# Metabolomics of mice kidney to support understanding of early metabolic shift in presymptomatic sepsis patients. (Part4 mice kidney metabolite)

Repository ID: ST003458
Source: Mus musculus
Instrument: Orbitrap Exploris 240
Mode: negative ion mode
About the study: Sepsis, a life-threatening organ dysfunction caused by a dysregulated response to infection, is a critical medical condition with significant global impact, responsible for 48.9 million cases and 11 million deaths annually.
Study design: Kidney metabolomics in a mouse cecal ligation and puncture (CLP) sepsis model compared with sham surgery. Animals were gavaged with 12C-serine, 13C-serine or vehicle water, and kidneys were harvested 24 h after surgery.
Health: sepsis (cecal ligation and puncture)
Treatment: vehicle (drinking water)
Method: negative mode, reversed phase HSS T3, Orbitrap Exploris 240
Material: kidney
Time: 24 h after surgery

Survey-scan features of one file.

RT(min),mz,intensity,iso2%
6.76,492.197,5.2e5,-
6.76,598.300,3.2e5,-
6.76,357.128,1.9e5,-
6.76,403.200,1.9e5,-
6.76,320.162,1.8e5,-
6.76,537.293,1.6e5,-
6.76,592.372,1.2e5,-
6.76,215.092,1.1e5,-
6.76,471.282,1.1e5,-
6.76,300.136,8.5e4,-
6.76,517.194,8.5e4,-
6.77,638.357,4.5e5,-
6.77,372.214,4.4e5,-
6.77,391.149,4.4e5,-
6.77,792.415,3.8e5,-
6.77,612.338,3.3e5,-
6.77,412.049,2.9e5,-
6.77,377.081,2.8e5,-
6.77,345.143,2.4e5,-
6.77,389.186,2.2e5,-
6.77,687.350,2.0e5,-
6.77,479.215,1.6e5,-
6.77,406.084,1.3e5,-
6.77,857.939,1.3e5,-
6.77,474.186,1.3e5,-
6.77,414.046,1.2e5,-
6.77,418.084,1.2e5,-
6.77,478.212,1.1e5,-
6.77,413.131,1.1e5,-
6.77,421.209,1.0e5,-
6.77,681.364,9.1e4,-
6.77,655.380,7.4e4,-
6.78,713.388,5.3e5,-
6.78,550.228,4.9e5,32
6.78,628.245,4.8e5,-
6.78,560.258,2.9e5,-
6.78,533.223,2.7e5,-
6.78,577.248,2.1e5,-
6.78,500.237,2.0e5,-
6.78,465.236,2.0e5,-
6.78,159.066,1.8e5,-
6.78,455.207,1.7e5,-
6.78,307.130,1.6e5,-
6.78,685.426,1.5e5,-
6.78,573.235,1.4e5,-
6.78,482.226,1.2e5,-
6.78,372.178,1.2e5,-
6.78,419.230,1.1e5,-
6.78,622.382,9.3e4,-
6.78,449.206,9.3e4,-
6.78,498.341,8.0e4,-
6.78,283.094,7.6e4,-
6.78,470.335,7.5e4,-
6.78,605.298,7.4e4,-
6.79,528.316,5.2e5,-
6.79,471.202,4.6e5,25
6.79,344.219,4.2e5,-
6.79,481.230,2.4e5,-
6.79,496.314,2.3e5,-
6.79,457.267,2.2e5,-
6.79,498.221,2.1e5,-
6.79,485.187,2.0e5,-
6.79,854.465,1.7e5,-
6.79,812.489,1.7e5,-
6.79,371.194,1.6e5,-
6.79,417.199,1.5e5,-
6.79,692.374,1.4e5,-
6.79,458.213,1.3e5,-
6.79,471.258,1.1e5,-
6.79,494.208,1.1e5,-
6.79,115.076,9.8e4,-
6.79,700.830,9.1e4,-
6.79,744.339,8.0e4,-
6.79,760.463,7.6e4,-
6.80,458.244,3.7e5,-
6.80,428.165,2.6e5,-
6.80,540.771,1.9e5,-
6.80,725.378,1.8e5,-
6.80,492.245,1.7e5,-
6.80,630.346,1.6e5,-
6.80,390.170,1.3e5,-
6.80,666.324,1.3e5,-
6.80,417.235,1.2e5,-
6.80,735.372,1.2e5,-
6.80,519.208,1.0e5,-
6.80,764.456,9.1e4,-
6.80,535.202,8.1e4,-
6.80,514.288,7.5e4,-
6.82,392.219,4.7e5,13
6.82,378.167,4.5e5,-
6.82,391.220,3.3e5,-
6.82,942.509,3.3e5,-
6.82,798.913,2.1e5,-
6.82,366.197,1.5e5,-
6.82,461.089,1.5e5,-
6.82,486.294,1.2e5,-
6.82,506.211,9.7e4,-
6.82,695.379,8.6e4,-
6.83,544.263,3.8e5,-
6.83,503.252,2.7e5,-
6.83,643.440,2.0e5,-
6.83,407.206,1.4e5,-
6.83,430.160,1.1e5,-
6.83,493.231,9.9e4,-
6.83,632.379,8.5e4,-
6.83,708.338,7.4e4,-
6.84,467.210,3.8e5,37
6.84,431.233,3.1e5,-
6.84,428.201,2.9e5,-
6.84,439.235,2.8e5,-
6.84,790.411,2.5e5,-
6.84,477.239,2.4e5,-
6.84,494.230,2.0e5,-
6.84,735.417,1.8e5,-
6.84,490.216,1.0e5,-
6.84,444.196,9.9e4,-
6.84,236.979,8.5e4,-
6.85,709.396,5.4e5,15
6.85,684.319,4.7e5,-
6.85,545.226,4.7e5,-
6.85,848.489,4.2e5,-
6.85,421.223,4.0e5,32
6.85,391.149,4.0e5,-
6.85,633.321,3.6e5,-
6.85,412.049,2.9e5,-
6.85,385.210,2.6e5,-
6.85,616.332,2.3e5,-
6.85,448.241,2.3e5,-
6.85,646.349,2.1e5,-
6.85,543.316,2.1e5,-
6.85,594.330,2.1e5,-
6.85,670.299,2.1e5,-
6.85,387.225,2.0e5,-
6.85,204.070,1.9e5,-
6.85,629.309,1.7e5,-
6.85,406.084,1.6e5,-
6.85,654.237,1.5e5,-
6.85,313.132,1.5e5,-
6.85,821.479,1.5e5,-
6.85,809.401,1.5e5,-
6.85,396.160,1.4e5,-
6.85,636.399,1.4e5,-
6.85,513.304,1.2e5,-
6.85,608.367,1.2e5,-
6.85,746.452,1.2e5,-
6.85,657.309,1.1e5,-
6.85,644.208,1.0e5,-
6.85,589.322,9.8e4,-
6.85,417.216,8.3e4,-
6.85,404.240,8.2e4,-
6.85,247.119,7.9e4,-
6.85,713.338,7.6e4,-
6.85,472.228,7.5e4,-
6.86,415.256,5.3e5,-
6.86,385.246,4.4e5,-
6.86,578.356,3.6e5,-
6.86,679.404,3.6e5,-
6.86,431.251,3.3e5,-
6.86,372.214,3.1e5,-
6.86,542.244,2.8e5,-
6.86,706.415,2.8e5,-
6.86,464.229,2.4e5,-
6.86,428.252,2.1e5,-
6.86,230.140,1.7e5,-
6.86,440.219,1.7e5,-
6.86,474.239,1.5e5,-
6.86,491.248,1.4e5,-
6.86,474.257,1.4e5,-
6.86,847.933,1.2e5,-
6.86,414.215,1.2e5,-
6.86,413.131,1.2e5,-
6.86,536.286,9.3e4,-
6.86,445.068,9.0e4,-
6.86,614.302,8.5e4,-
6.86,487.235,8.1e4,-
6.87,394.198,4.7e5,-
6.87,348.193,4.2e5,-
6.87,533.294,4.1e5,-
6.87,384.170,2.7e5,32
6.87,345.143,2.7e5,-
6.87,462.186,2.7e5,-
6.87,377.081,2.5e5,-
6.87,529.281,2.4e5,-
6.87,693.420,2.3e5,-
6.87,340.224,2.3e5,-
6.87,516.268,2.0e5,-
6.87,622.382,1.6e5,-
6.87,451.234,1.4e5,-
6.87,500.310,1.3e5,-
6.87,638.360,1.2e5,-
6.87,418.084,9.9e4,-
6.87,379.081,9.4e4,-
6.87,367.052,8.2e4,-
6.87,509.275,7.6e4,-
6.87,411.188,7.4e4,-
6.88,172.098,4.7e5,-
6.88,575.356,2.6e5,-
6.88,555.350,2.5e5,-
6.88,279.162,2.4e5,-
6.88,217.108,1.8e5,-
6.88,585.326,1.3e5,-
6.88,752.362,1.2e5,-
6.88,689.424,1.1e5,-
6.88,167.035,1.1e5,-
6.88,678.311,1.0e5,-
6.88,525.254,1.0e5,-
6.88,635.378,9.0e4,-
6.88,488.273,8.9e4,-
6.88,403.199,8.3e4,-
6.88,852.424,7.6e4,-
6.89,371.230,5.4e5,-
6.89,350.151,2.4e5,-
6.89,521.298,2.4e5,-
6.89,649.394,2.0e5,-
6.89,530.284,1.7e5,-
6.89,557.244,1.6e5,-
6.89,584.236,1.4e5,-
6.89,739.838,1.0e5,-
6.90,289.141,3.8e5,-
6.90,362.208,2.3e5,-
6.90,444.197,2.2e5,-
6.90,243.135,1.9e5,-
6.90,411.261,1.4e5,-
6.90,357.128,1.4e5,-
6.90,198.114,9.6e4,-
6.90,565.257,9.1e4,-
6.90,189.077,7.9e4,-
6.90,658.378,7.6e4,-
6.91,515.234,4.3e5,-
6.91,574.346,3.5e5,-
6.91,591.337,3.1e5,-
6.91,428.200,2.3e5,-
6.91,628.404,1.8e5,-
6.91,943.986,1.3e5,-
6.91,589.301,1.0e5,-
6.91,424.192,1.0e5,-
6.91,439.214,8.2e4,-
6.91,519.208,7.8e4,-
6.91,131.071,7.4e4,-
6.92,658.321,3.9e5,-
6.92,617.314,3.8e5,-
6.92,405.214,3.7e5,-
6.92,648.292,3.6e5,39
6.92,174.056,3.6e5,-
6.92,372.214,3.5e5,-
6.92,628.314,3.2e5,-
6.92,675.311,2.9e5,-
6.92,726.308,2.8e5,-
6.92,206.082,2.5e5,-
6.92,456.063,2.5e5,-
6.92,689.349,2.0e5,-
6.92,671.298,1.7e5,-
6.92,464.237,1.5e5,-
6.92,414.186,1.5e5,-
6.92,445.210,1.5e5,-
6.92,733.391,1.4e5,-
6.92,392.183,1.2e5,-
6.92,612.313,1.1e5,-
6.92,612.344,1.0e5,-
6.92,460.224,8.0e4,-
6.92,379.128,7.8e4,-
6.92,600.289,7.6e4,-
6.94,529.250,5.0e5,7
6.94,344.219,4.1e5,-
6.94,430.160,3.9e5,-
6.94,451.234,3.8e5,33
6.94,744.361,3.8e5,-
6.94,415.256,3.6e5,-
6.94,437.217,3.0e5,-
6.94,475.241,2.7e5,-
6.94,662.329,2.5e5,-
6.94,740.345,2.5e5,-
6.94,461.089,2.2e5,-
6.94,478.252,2.1e5,-
6.94,479.251,2.1e5,-
6.94,543.228,2.0e5,-
6.94,961.448,1.9e5,-
6.94,474.189,1.7e5,-
6.94,461.262,1.7e5,-
6.94,447.246,1.6e5,-
6.94,492.229,1.5e5,-
6.94,416.092,1.5e5,-
6.94,384.154,1.5e5,-
6.94,465.213,1.3e5,-
6.94,474.239,1.2e5,-
6.94,727.403,1.2e5,-
6.94,458.212,1.1e5,-
6.94,664.326,8.8e4,-
6.94,672.358,8.4e4,-
6.94,685.336,8.1e4,-
6.95,547.239,4.1e5,-
6.95,406.199,3.3e5,-
6.95,469.223,3.2e5,-
6.95,747.354,2.4e5,-
6.95,496.242,1.7e5,-
6.95,274.166,1.6e5,-
6.95,465.236,1.4e5,-
6.95,501.214,1.2e5,-
6.95,527.321,8.1e4,-
6.95,462.236,7.5e4,-
6.96,506.212,1.5e5,-
6.96,384.175,1.1e5,-
6.96,164.035,1.0e5,-
6.96,832.384,9.8e4,-
6.96,653.801,8.9e4,-
6.96,890.445,8.9e4,-
6.97,485.218,4.6e5,35
6.97,512.237,2.9e5,-
6.97,433.192,2.8e5,-
6.97,389.162,2.7e5,-
6.97,660.336,2.5e5,-
6.97,492.197,1.5e5,-
6.97,438.224,1.5e5,-
6.97,508.223,1.4e5,-
6.97,475.258,1.1e5,-
6.97,332.162,9.3e4,-
6.98,481.230,4.5e5,-
6.98,391.199,4.4e5,22
6.98,498.221,4.3e5,-
6.98,362.208,3.6e5,-
6.98,348.193,2.9e5,-
6.98,495.246,2.9e5,-
6.98,472.260,2.8e5,-
6.98,494.208,2.1e5,-
6.98,701.367,2.1e5,-
6.98,245.096,1.6e5,-
6.98,712.331,1.4e5,-
6.98,792.364,1.1e5,-
6.98,242.140,1.1e5,-
6.98,758.383,9.0e4,-
6.98,349.150,8.8e4,-
6.98,513.304,8.4e4,-
6.99,236.093,3.9e5,-
6.99,406.235,1.5e5,-
6.99,498.330,1.5e5,-
6.99,867.457,1.3e5,-
6.99,756.525,1.2e5,-
6.99,586.383,1.2e5,-
6.99,478.181,1.2e5,-
6.99,482.298,1.1e5,-
6.99,857.439,7.5e4,-
7.00,456.233,5.5e5,-
7.00,334.177,4.8e5,-
7.00,676.317,3.1e5,-
7.00,827.945,2.7e5,-
7.00,378.217,2.2e5,29
7.00,726.405,2.0e5,-
7.00,657.383,1.8e5,-
7.00,401.220,1.6e5,-
7.00,127.076,1.6e5,-
7.00,776.882,1.5e5,-
7.00,318.192,1.5e5,-
7.00,536.291,1.4e5,-
7.00,405.235,1.4e5,-
7.00,303.135,1.3e5,-
7.00,685.487,1.2e5,-
7.00,394.181,1.2e5,-
7.00,752.334,1.1e5,-
7.00,667.404,1.0e5,-
7.00,456.283,9.2e4,-
7.00,199.043,8.8e4,-
7.00,587.342,8.5e4,-
7.00,484.315,7.6e4,-
7.00,520.292,7.4e4,-
7.01,529.250,2.3e5,-
7.01,244.985,2.2e5,-
7.01,429.272,2.0e5,-
7.01,457.267,1.7e5,-
7.01,443.288,1.3e5,-
7.01,451.233,1.3e5,-
7.01,399.261,1.2e5,-
7.01,403.199,1.2e5,-
7.01,625.395,1.2e5,-
7.01,180.989,1.0e5,-
7.01,585.307,1.0e5,-
7.01,706.390,9.5e4,-
7.01,525.304,9.2e4,-
7.01,359.202,8.7e4,-
7.01,742.365,8.4e4,-
7.01,752.395,8.2e4,-
7.01,533.223,8.0e4,-
7.01,103.040,7.4e4,-
7.02,415.256,1.7e5,-
7.02,373.188,1.3e5,-
7.02,503.179,1.0e5,-
7.02,500.309,9.3e4,-
7.02,137.024,8.3e4,-
7.02,425.163,7.6e4,-
7.02,486.294,7.5e4,-
7.03,439.293,2.7e5,-
7.05,488.205,3.0e5,-
7.05,410.189,1.4e5,-
7.05,559.242,1.2e5,-
7.05,660.808,1.1e5,-
7.05,437.207,7.7e4,-
7.05,491.254,7.6e4,-
7.06,667.323,1.0e5,-
7.06,157.087,8.8e4,-
7.06,745.339,8.7e4,-
7.06,546.308,8.7e4,-
